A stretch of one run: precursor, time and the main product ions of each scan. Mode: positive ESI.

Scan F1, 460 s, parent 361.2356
165.0825 38
191.1588 50
243.9013 27
261.8159 29
262.1610 31
262.9863 36
263.3188 19
269.9688 36
271.0212 19
281.0626 43
290.1831 39
293.9843 50
302.9116 39
328.0715 22
354.1544 43
356.8193 26
359.2896 31
361.2362 999

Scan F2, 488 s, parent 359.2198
148.9818 38
149.0577 33
174.9991 47
175.1315 38
177.0521 40
178.0705 59
202.9922 50
203.0227 42
219.0250 40
244.0234 35
259.7211 70
264.0130 40
267.2573 19
273.1131 38
288.1948 23
301.0360 31
305.1848 21
308.1117 40
316.1211 38
317.2065 42
318.9666 45
329.8927 44
336.8745 35
336.9841 30
337.1190 61
339.8438 64
351.2282 31
353.0852 44
354.1584 37
357.1790 38
359.2184 999

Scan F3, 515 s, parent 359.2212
263.9609 95
293.1476 90
308.1719 95
327.9293 170
335.1458 70
336.8885 130
340.8850 55
352.7332 170
359.2221 999

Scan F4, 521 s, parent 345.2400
112.1022 62
173.1281 78
174.9022 47
220.8844 62
294.9080 62
327.1582 60
345.2387 999

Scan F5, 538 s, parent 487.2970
148.9962 65
183.0806 76
243.0799 71
263.0459 765
264.0586 116
305.8741 56
319.1056 483
320.1036 56
320.9109 54
332.0740 51
339.2876 124
375.1754 999
376.1792 152
383.0233 54
393.1384 71
393.7301 93
394.1893 62
431.2313 378
431.2784 110
432.2384 82
445.9943 56
459.3824 116
481.4527 45
487.3024 646

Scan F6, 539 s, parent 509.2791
193.0188 50
229.0753 24
259.0188 50
292.9301 57
355.0794 44
377.1790 140
384.8671 48
390.1532 35
453.2036 35
489.2866 46
501.9009 46
509.2833 999

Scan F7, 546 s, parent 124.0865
119.0178 51
124.0864 999

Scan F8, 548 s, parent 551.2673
74.9422 35
232.0946 34
290.1561 31
392.1956 35
406.2105 39
407.1963 35
408.2185 30
420.1933 33
421.2035 41
422.1989 42
435.2175 104
435.2603 67
436.2138 68
442.1706 41
444.1981 30
449.2265 49
460.2135 47
461.2202 33
461.2616 32
463.2134 53
464.2278 65
474.2582 44
490.3110 30
493.2358 37
508.2480 63
509.2771 56
510.0179 34
510.2578 40
521.2438 50
522.1467 38
523.2591 45
533.2484 71
536.2379 34
538.4929 30
549.2474 305
551.2656 999

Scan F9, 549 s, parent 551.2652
407.2198 17
421.2421 26
422.2408 17
435.2176 13
449.2354 27
461.2335 18
463.2216 31
479.2426 15
495.2839 19
521.2531 46
523.2737 26
525.2863 13
533.2596 51
537.9903 14
549.2513 314
549.3217 20
551.2668 999

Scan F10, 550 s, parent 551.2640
421.2383 45
433.2150 54
493.2615 41
521.2547 101
549.2502 999
551.2651 854

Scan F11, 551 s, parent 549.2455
234.1134 13
293.9600 16
326.0157 13
330.2155 16
381.2093 14
391.1952 30
393.1947 13
403.1501 11
405.2187 11
406.2113 17
419.2266 34
421.2380 19
422.2401 22
431.1471 12
432.3500 12
433.2004 36
434.2221 18
435.2270 13
447.2143 26
448.2292 16
452.8600 11
477.2335 17
487.2969 23
493.2593 33
497.2679 14
503.2433 20
507.2346 13
521.2548 57
522.2665 14
523.2195 12
523.2703 15
528.5055 13
533.2583 25
538.0152 12
547.2052 14
549.2513 999

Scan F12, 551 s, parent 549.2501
227.0088 13
267.9426 23
276.1486 13
332.9743 18
350.1487 16
388.1715 14
404.2054 22
405.2076 24
421.2350 14
422.2409 13
433.2069 26
433.4583 16
434.1985 28
460.2288 13
461.2274 21
463.2191 23
471.9799 15
472.8197 15
475.1794 14
479.9079 13
487.2996 24
491.1422 16
493.2276 35
493.2690 23
509.5950 18
521.2653 64
522.2638 26
524.2721 15
528.9919 13
531.4987 30
533.2579 26
536.2521 16
537.2061 15
537.5017 16
546.9617 17
549.2509 999

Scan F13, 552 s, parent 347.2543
162.9875 59
207.9803 103
229.0568 92
347.2577 999

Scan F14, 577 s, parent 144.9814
84.9596 57
121.9665 999
131.9643 54
144.9835 634

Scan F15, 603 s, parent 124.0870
123.0937 206
124.0368 161
124.0878 999

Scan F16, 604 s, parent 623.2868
209.1109 55
327.8242 59
362.1601 42
407.2081 43
428.2153 42
433.1936 55
445.1988 62
448.1776 48
457.2327 54
459.0545 42
459.2529 42
460.2324 66
472.1880 42
475.2098 140
476.2210 57
477.2223 55
485.2258 76
486.1772 52
490.2377 52
493.2828 66
499.1875 50
531.2385 104
533.2062 57
533.2645 66
536.2703 52
549.2479 48
550.2180 48
550.2673 116
551.2505 81
558.0208 50
559.2347 54
564.0300 45
579.2704 52
579.3048 50
605.2859 192
623.2873 999

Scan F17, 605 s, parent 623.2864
223.1227 20
226.9465 21
228.8987 23
297.1233 35
298.1903 20
373.9660 20
405.2152 34
417.9778 21
418.1735 20
421.2365 49
431.1837 33
431.2372 27
448.1826 24
452.2460 23
454.2272 23
459.8587 22
472.2119 23
475.2141 31
476.2229 52
477.2362 44
479.2723 20
490.2523 36
503.2455 20
507.2605 25
517.1959 24
521.2110 44
532.2565 20
535.2597 31
539.4952 24
550.2546 42
551.2764 20
605.2300 46
605.2694 76
605.3127 25
606.2830 29
623.2889 999

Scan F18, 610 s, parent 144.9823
120.9818 75
121.9672 999
123.9700 181
131.9592 130
144.9807 903

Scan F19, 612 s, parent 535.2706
310.9753 17
337.9340 17
374.3526 17
380.9628 16
389.1689 27
390.1609 16
391.1907 28
403.0231 15
403.1924 20
403.8332 16
405.2055 38
418.1767 24
418.2123 25
419.1819 36
419.2222 64
420.2279 33
432.1837 18
433.2076 29
433.2778 32
434.2279 27
435.2542 75
436.2621 18
445.2157 23
447.2168 129
447.2614 38
448.1906 15
461.2281 38
462.2533 24
477.2245 20
505.2203 17
506.2246 32
507.2799 60
508.2776 26
510.2719 17
520.2443 18
535.2711 999

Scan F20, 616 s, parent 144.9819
84.9578 53
102.0719 64
121.9663 999
144.9792 599

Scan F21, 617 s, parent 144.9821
104.0427 125
121.8446 46
121.9657 999
131.9629 111
133.9574 51
144.9832 533

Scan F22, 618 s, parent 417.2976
163.0722 110
168.0342 84
269.0464 48
331.8884 73
332.1295 129
348.8427 77
370.8511 70
385.7618 51
399.2848 44
400.2990 140
400.8565 77
401.2647 66
415.3022 40
417.2976 999

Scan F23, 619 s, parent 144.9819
104.0045 63
105.9504 58
121.9662 999
123.9679 63
131.9574 228
144.9828 607

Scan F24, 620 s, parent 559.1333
147.0655 7
149.0417 11
171.1145 7
185.0423 9
207.9699 7
215.9917 9
224.0638 9
225.0604 20
226.0635 11
286.0106 7
298.0865 7
299.0808 21
302.2208 8
318.0822 8
358.0744 8
371.1052 17
372.1612 8
373.0907 13
379.3132 10
410.2860 8
436.7944 8
436.8802 7
461.3080 15
486.7029 7
491.9150 7
496.9644 10
504.1478 12
510.8919 7
535.4705 8
537.1085 14
547.0058 7
551.9001 7
555.9788 8
556.2900 7
557.3162 6
559.1318 999

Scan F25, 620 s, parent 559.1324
155.0692 12
223.0633 8
225.0431 12
226.0403 8
228.0621 11
228.9107 14
247.0439 11
267.0161 16
275.2050 14
297.0632 11
301.0609 14
341.0493 9
356.0809 10
357.0253 6
357.0585 14
358.0635 9
364.0284 8
368.2557 10
371.0933 13
372.1061 14
373.1028 15
374.0856 6
375.1003 12
381.2921 10
439.2632 7
467.3246 8
496.3723 11
498.2664 11
500.1464 9
515.9968 7
521.0808 10
523.1929 9
524.1088 9
543.2278 8
545.1833 6
559.1304 999

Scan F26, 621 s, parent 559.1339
177.0616 15
225.0448 15
227.0189 13
279.2210 20
281.9532 14
285.0284 12
297.0542 12
300.0541 14
301.0624 17
304.7986 14
310.9837 16
333.1075 19
353.8790 12
371.0994 23
371.1228 28
373.0944 43
374.1076 14
377.2249 15
398.6756 12
405.0609 12
414.8395 12
427.8995 13
431.0793 14
450.9246 12
457.1169 17
458.1164 12
499.8967 16
516.8020 14
522.1408 12
525.8174 21
527.2778 13
557.0660 14
559.1334 999

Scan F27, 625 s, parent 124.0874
79.0506 87
115.9639 57
124.0884 999

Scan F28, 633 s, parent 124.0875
123.0916 59
123.9644 213
124.0367 99
124.0872 999

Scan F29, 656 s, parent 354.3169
77.0054 122
89.0745 85
95.0180 88
111.1158 59
121.0691 77
131.0888 96
147.0856 129
200.0652 70
204.1469 74
227.1770 74
243.2147 111
270.1332 103
291.1597 70
293.2588 59
313.2796 118
314.2938 170
315.1595 70
316.0644 55
320.8134 66
328.9773 74
331.1580 55
331.3016 221
331.9021 70
332.2994 217
333.3203 66
334.1139 81
337.1310 96
342.9212 48
346.0968 85
349.3083 155
350.3090 74
354.3176 999

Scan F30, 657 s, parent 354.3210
95.0174 112
101.0414 81
147.0854 90
148.9625 81
167.1847 90
187.1452 95
215.9967 189
216.9148 59
227.0849 63
227.2702 81
237.1939 95
290.0048 81
290.8877 99
313.2652 50
313.3040 140
329.2884 77
331.3040 567
332.3095 396
349.3169 72
354.3243 999

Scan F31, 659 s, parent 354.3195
75.0275 179
97.0472 73
99.0645 82
117.0715 79
131.0884 70
137.0562 70
145.1024 49
167.1015 39
168.0351 64
175.1170 70
177.9315 70
215.9960 170
218.0213 36
230.0653 39
242.1750 42
275.9131 79
288.0285 70
293.2665 58
295.0820 52
295.2715 49
297.8905 52
313.2914 121
324.1238 79
331.2555 97
331.3027 753
332.2993 118
333.3094 88
334.1735 42
336.1936 49
349.3078 112
351.8394 67
354.3194 999

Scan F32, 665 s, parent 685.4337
184.8901 16
201.8697 11
273.0851 10
314.1268 12
353.2844 141
354.2963 11
517.0647 14
535.2775 15
589.0082 11
597.9418 12
598.3693 10
622.9724 11
648.4555 14
673.6416 9
675.0206 11
679.4177 13
683.3290 11
683.4625 18
685.4341 999

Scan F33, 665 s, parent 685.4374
171.1169 13
223.0964 9
291.1643 12
341.2460 17
353.2332 12
353.2859 152
354.2855 17
355.2823 17
360.0175 10
367.9348 8
372.2324 10
375.8751 20
383.1393 8
384.1578 12
440.2059 9
441.2082 13
487.3480 11
558.3813 8
568.3256 17
597.3689 10
598.3802 7
598.4133 14
607.4943 10
609.3726 14
665.4586 13
666.4586 11
667.4357 14
679.5513 13
683.2960 7
683.3372 9
683.4128 8
685.4384 999

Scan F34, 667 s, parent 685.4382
135.1166 12
151.0019 8
152.9631 13
333.2019 6
353.2863 71
354.2832 16
357.2774 16
359.2378 13
363.8820 13
371.9201 13
439.1358 11
459.2739 17
555.3752 9
597.3747 29
597.4536 10
608.3941 13
615.3366 7
656.1555 19
664.4523 6
665.4832 8
666.2244 7
670.4397 12
671.4879 8
674.9005 8
685.4366 999

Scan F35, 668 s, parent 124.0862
99.9463 80
124.0868 999

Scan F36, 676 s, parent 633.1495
207.0372 22
223.0808 29
225.0516 22
227.0716 23
266.0258 39
287.0115 40
297.0659 26
302.0503 17
303.8340 39
355.0717 18
355.8112 21
358.0581 26
359.0268 29
372.0895 55
373.0960 89
432.0924 23
447.1031 15
507.1687 34
528.0533 35
566.2695 23
589.8514 22
631.3105 19
633.1480 999

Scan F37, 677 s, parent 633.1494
171.0511 11
209.9243 7
223.0006 6
223.0883 11
224.0642 15
225.0487 16
226.0409 7
227.0766 6
241.0719 7
267.0042 6
270.9897 8
283.2547 7
285.0277 8
286.9913 7
299.0574 9
299.0757 12
300.0494 7
313.7380 8
356.0711 14
357.0768 24
358.9553 9
361.0317 7
371.1022 28
372.0995 20
373.1002 43
373.1355 8
374.0830 12
413.2561 6
447.1200 23
469.9959 8
571.9659 8
622.4444 7
622.5207 8
629.4437 9
631.2017 11
633.1500 999

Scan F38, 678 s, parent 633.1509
142.9806 14
168.0410 12
223.0511 39
225.0586 28
226.0428 15
227.0083 11
242.0711 14
257.1503 11
267.9998 11
289.2117 17
297.1175 19
299.0626 10
313.0834 15
313.7560 22
339.9942 12
346.0004 13
356.0743 10
368.9921 14
372.1185 11
373.0977 24
374.0933 24
378.8943 12
396.9876 12
430.9015 10
446.1206 14
447.0824 11
449.1237 11
450.2924 12
487.7321 11
501.0824 13
562.9060 10
564.7850 17
576.8159 11
606.8914 10
626.8506 12
633.1530 999

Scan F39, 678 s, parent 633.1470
184.8818 63
299.0028 69
345.8560 42
366.8870 57
444.6887 51
447.1206 48
466.7809 36
541.9801 78
573.2589 45
585.9949 72
593.1541 81
593.6357 69
597.4034 54
633.1537 999

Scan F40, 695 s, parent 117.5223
76.9418 999

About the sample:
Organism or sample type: Citrus sinensis
Acquired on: maXis 4G
This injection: extract: ethanol (100%); material: leaf
Study: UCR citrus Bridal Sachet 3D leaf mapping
